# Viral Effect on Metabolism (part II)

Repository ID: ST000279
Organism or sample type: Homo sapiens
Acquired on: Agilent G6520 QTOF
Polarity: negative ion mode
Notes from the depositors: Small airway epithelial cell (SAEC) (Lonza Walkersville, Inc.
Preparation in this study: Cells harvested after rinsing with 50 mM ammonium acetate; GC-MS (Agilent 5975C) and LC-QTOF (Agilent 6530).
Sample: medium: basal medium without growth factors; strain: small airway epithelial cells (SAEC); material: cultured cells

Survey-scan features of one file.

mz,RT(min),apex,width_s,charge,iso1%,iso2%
798.559,5.23,1.1e3,14,-,-,-
834.524,5.25,3.0e3,15,1,58,-
318.090,5.25,1.2e3,6,-,-,-
327.015,5.26,1.3e3,22,-,-,-
289.075,5.26,1.2e3,20,-,-,-
117.000,5.26,1.0e3,34,-,-,-
274.053,5.28,3.3e3,159,-,-,-
282.084,5.28,2.3e3,28,-,-,-
244.985,5.28,1.2e3,25,-,-,-
447.273,5.30,1.1e3,60,-,-,-
187.133,5.31,2.7e3,30,-,-,-
263.044,5.31,1.7e3,33,-,-,-
832.509,5.31,1.1e3,15,-,-,-
494.968,5.33,1.7e3,147,-,-,-
205.055,5.33,1.5e3,21,-,-,-
307.010,5.33,1.4e3,15,-,-,-
433.294,5.33,1.3e3,20,-,-,-
772.545,5.35,1.6e3,17,1,58,-
344.980,5.35,1.3e3,8,-,-,-
261.057,5.36,2.1e3,136,-,-,-
419.242,5.36,1.1e3,15,-,-,-
280.984,5.38,3.0e3,98,-,-,-
325.021,5.38,2.6e3,141,-,-,-
339.033,5.38,2.5e3,143,-,-,-
345.089,5.38,1.9e3,153,-,-,-
119.136,5.38,1.4e3,9,-,-,-
341.028,5.38,1.3e3,129,-,-,-
826.501,5.40,2.3e3,19,1,44,-
774.554,5.40,2.1e3,17,-,-,-
344.983,5.41,1.4e3,19,-,-,-
255.027,5.43,1.6e3,30,-,-,-
307.013,5.43,1.4e3,25,-,-,-
165.022,5.43,1.2e3,105,-,-,-
367.059,5.43,1.0e3,9,-,-,-
806.496,5.43,9.9e2,22,-,-,-
253.218,5.45,2.1e3,8,-,-,-
327.014,5.45,1.2e3,8,-,-,-
261.126,5.45,1.2e3,19,-,-,-
225.079,5.46,2.6e3,169,-,-,-
423.099,5.46,1.2e3,12,-,-,-
